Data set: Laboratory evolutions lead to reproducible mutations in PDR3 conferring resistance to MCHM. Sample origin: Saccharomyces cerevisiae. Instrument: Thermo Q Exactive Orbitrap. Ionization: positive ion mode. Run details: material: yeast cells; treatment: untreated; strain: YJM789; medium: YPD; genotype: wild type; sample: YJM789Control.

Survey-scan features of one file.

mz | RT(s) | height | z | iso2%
123.056 | 232 | 6.1e5 | - | -
129.055 | 232 | 4.5e5 | - | -
126.055 | 232 | 4.5e5 | - | -
132.066 | 232 | 4.4e5 | - | -
110.061 | 232 | 4.0e5 | - | -
162.547 | 232 | 3.6e5 | - | -
162.076 | 232 | 3.2e5 | - | -
129.066 | 232 | 3.0e5 | - | -
102.056 | 232 | 2.9e5 | - | -
147.065 | 232 | 2.7e5 | - | -
96.045 | 232 | 2.7e5 | - | -
143.034 | 232 | 2.6e5 | - | -
100.076 | 232 | 2.4e5 | - | -
158.082 | 232 | 1.9e5 | - | -
125.071 | 232 | 1.6e5 | - | -
142.087 | 232 | 1.6e5 | - | -
111.056 | 232 | 1.6e5 | - | -
305.994 | 232 | 1.5e5 | - | -
155.082 | 232 | 1.5e5 | - | -
138.055 | 232 | 1.5e5 | - | -
136.076 | 232 | 1.3e5 | - | -
246.648 | 232 | 1.3e5 | - | -
90.977 | 232 | 1.2e5 | - | -
171.077 | 232 | 1.1e5 | - | -
139.050 | 232 | 1.1e5 | - | -
112.018 | 232 | 1.8e6 | 1 | -
90.508 | 232 | 4.2e5 | - | -
262.173 | 232 | 2.2e5 | - | -
209.946 | 232 | 1.9e5 | - | -
204.025 | 232 | 1.4e5 | - | -
110.026 | 232 | 1.3e5 | - | -
157.006 | 232 | 1.0e5 | - | -
246.659 | 232 | 7.9e4 | - | -
218.994 | 233 | 5.2e5 | - | -
82.023 | 233 | 3.8e5 | - | -
110.017 | 233 | 3.7e5 | - | -
192.004 | 233 | 2.8e5 | - | -
234.178 | 233 | 2.2e5 | - | -
90.092 | 233 | 2.2e5 | - | -
246.989 | 233 | 1.7e5 | - | -
280.002 | 233 | 1.4e5 | - | -
161.003 | 233 | 1.3e5 | - | -
260.675 | 233 | 1.1e5 | - | -
180.022 | 233 | 1.1e5 | - | -
69.046 | 233 | 9.8e4 | - | -
115.522 | 233 | 8.4e4 | - | -
182.004 | 233 | 7.9e4 | - | -
202.510 | 233 | 7.8e4 | - | -
61.048 | 234 | 2.0e5 | - | -
253.963 | 234 | 1.9e5 | - | -
281.136 | 234 | 1.6e5 | - | -
199.996 | 234 | 1.5e5 | - | -
83.083 | 234 | 1.3e5 | - | -
120.025 | 234 | 1.2e5 | - | -
211.004 | 234 | 1.2e5 | - | -
199.976 | 234 | 1.0e5 | - | -
62.038 | 235 | 6.0e5 | - | -
83.070 | 235 | 1.7e5 | - | -
113.060 | 235 | 8.3e4 | - | -
62.044 | 236 | 8.4e5 | - | -
165.076 | 236 | 6.8e5 | - | -
83.050 | 236 | 3.8e5 | - | -
97.077 | 236 | 3.0e5 | - | -
104.071 | 236 | 2.7e5 | - | -
86.061 | 236 | 2.5e5 | - | -
84.045 | 236 | 2.2e5 | - | -
342.190 | 236 | 1.7e5 | - | -
85.040 | 236 | 1.1e5 | - | -
196.155 | 236 | 1.1e5 | - | -
145.986 | 236 | 6.7e4 | - | -
569.381 | 236 | 6.4e4 | - | -
98.061 | 236 | 5.8e4 | - | -
548.403 | 237 | 3.0e5 | - | -
354.717 | 237 | 3.0e5 | - | -
85.068 | 237 | 1.6e5 | - | -
117.066 | 237 | 8.4e4 | - | -
215.980 | 237 | 8.1e4 | - | -
160.079 | 237 | 7.6e4 | - | -
282.911 | 237 | 9.0e4 | - | -
179.127 | 237 | 6.5e4 | - | -
85.062 | 238 | 9.2e4 | - | -
83.039 | 239 | 1.5e5 | - | -
168.123 | 239 | 1.1e5 | - | -
145.097 | 239 | 6.5e4 | - | -
83.053 | 240 | 2.2e5 | - | -
172.153 | 240 | 7.9e4 | - | -
118.050 | 240 | 6.1e4 | - | -
255.196 | 240 | 4.8e4 | - | -
84.058 | 241 | 1.5e6 | - | -
56.050 | 241 | 6.9e5 | - | -
133.061 | 241 | 8.5e4 | - | -
147.077 | 241 | 7.2e4 | - | -
209.154 | 241 | 7.0e4 | - | -
62.061 | 241 | 7.0e4 | - | -
292.285 | 241 | 6.6e4 | - | -
127.076 | 241 | 5.2e4 | - | -
403.233 | 242 | 8.2e4 | - | -
200.201 | 242 | 5.4e4 | - | -
101.116 | 242 | 4.9e4 | - | -
61.054 | 242 | 4.9e4 | - | -
227.128 | 243 | 8.7e4 | - | -
290.196 | 243 | 5.6e4 | - | -
57.071 | 243 | 5.5e4 | - | -
183.138 | 243 | 5.3e4 | - | -
286.165 | 243 | 4.3e4 | - | -
163.133 | 244 | 6.8e4 | - | -
129.128 | 244 | 6.3e4 | - | -
185.118 | 244 | 6.2e4 | - | -
265.112 | 244 | 4.8e4 | - | -
61.049 | 245 | 2.1e5 | - | -
83.149 | 245 | 6.1e4 | - | -
237.149 | 245 | 5.2e4 | - | -
85.068 | 245 | 1.6e5 | - | -
245.137 | 245 | 6.5e4 | - | -
191.164 | 245 | 6.3e4 | - | -
565.567 | 245 | 5.4e4 | - | -
239.164 | 245 | 5.4e4 | - | -
183.965 | 245 | 4.7e4 | - | -
369.352 | 246 | 2.1e5 | 1 | -
332.194 | 246 | 1.0e5 | - | -
169.123 | 246 | 6.2e4 | - | -
137.133 | 246 | 5.0e4 | - | -
227.164 | 247 | 6.4e4 | - | -
338.218 | 247 | 5.4e4 | - | -
253.180 | 247 | 4.4e4 | - | -
299.258 | 249 | 6.3e4 | - | -
139.112 | 249 | 5.6e4 | - | -
83.064 | 249 | 7.7e5 | - | -
373.186 | 249 | 3.0e5 | 1 | -
303.144 | 249 | 1.4e5 | - | -
279.159 | 249 | 8.6e4 | - | -
334.296 | 249 | 5.3e4 | - | -
151.112 | 249 | 5.2e4 | - | -
83.050 | 250 | 2.5e5 | - | -
275.258 | 250 | 1.7e5 | - | -
72.045 | 250 | 7.9e4 | - | -
125.097 | 250 | 5.1e4 | - | -
285.133 | 251 | 1.1e5 | - | -
305.138 | 251 | 5.6e4 | - | -
267.160 | 251 | 5.1e4 | - | -
167.107 | 251 | 5.0e4 | - | -
83.072 | 252 | 1.6e5 | - | -
345.154 | 252 | 7.5e4 | - | -
199.170 | 252 | 7.1e4 | - | -
269.211 | 252 | 6.0e4 | - | -
121.102 | 252 | 5.8e4 | - | -
131.071 | 252 | 5.6e4 | - | -
60.046 | 253 | 9.6e4 | - | -
114.074 | 253 | 9.2e4 | - | -
197.118 | 253 | 6.9e4 | - | -
85.085 | 253 | 6.4e4 | - | -
195.102 | 253 | 6.3e4 | - | -
59.050 | 253 | 5.5e4 | - | -
60.047 | 253 | 5.3e4 | - | -
193.123 | 253 | 4.1e4 | - | -
229.166 | 253 | 1.1e5 | - | -
303.290 | 253 | 7.4e4 | - | -
314.269 | 253 | 6.6e4 | - | -
98.097 | 253 | 5.9e4 | - | -
329.196 | 253 | 5.2e4 | - | -
552.535 | 253 | 5.0e4 | - | -
237.149 | 254 | 5.2e4 | - | -
446.254 | 255 | 6.5e4 | - | -
138.055 | 256 | 5.3e4 | - | -
140.068 | 257 | 3.5e5 | - | -
265.112 | 257 | 1.0e5 | - | -
158.118 | 257 | 7.5e4 | - | -
237.170 | 257 | 5.7e4 | - | -
157.097 | 257 | 5.7e4 | - | -
148.112 | 257 | 4.9e4 | - | -
138.103 | 257 | 4.7e4 | - | -
89.071 | 257 | 1.1e5 | - | -
269.176 | 257 | 6.0e4 | - | -
84.058 | 258 | 4.6e5 | - | -
434.239 | 258 | 5.9e4 | - | -
141.114 | 259 | 5.5e4 | - | -
189.053 | 259 | 4.9e4 | - | -
195.161 | 260 | 6.9e4 | - | -
158.041 | 260 | 5.5e4 | - | -
330.191 | 260 | 5.0e4 | - | -
681.484 | 261 | 6.6e4 | - | -
270.316 | 261 | 6.0e4 | - | -
153.114 | 261 | 5.8e4 | - | -
151.123 | 261 | 5.7e4 | - | -
164.107 | 261 | 4.5e4 | - | -
75.056 | 261 | 6.2e4 | - | -
258.170 | 261 | 5.6e4 | - | -
404.337 | 261 | 5.2e4 | - | -
382.244 | 262 | 7.3e4 | - | -
326.342 | 262 | 6.2e4 | - | -
403.233 | 262 | 5.3e4 | - | -
67.030 | 262 | 5.3e4 | - | -
268.104 | 263 | 8.3e4 | - | -
321.131 | 263 | 7.0e4 | - | -
146.093 | 263 | 7.0e4 | - | -
120.081 | 263 | 6.4e4 | - | -
289.238 | 263 | 5.3e4 | - | -
358.222 | 263 | 4.9e4 | - | -
157.109 | 264 | 7.1e4 | - | -
707.440 | 264 | 5.8e4 | - | -
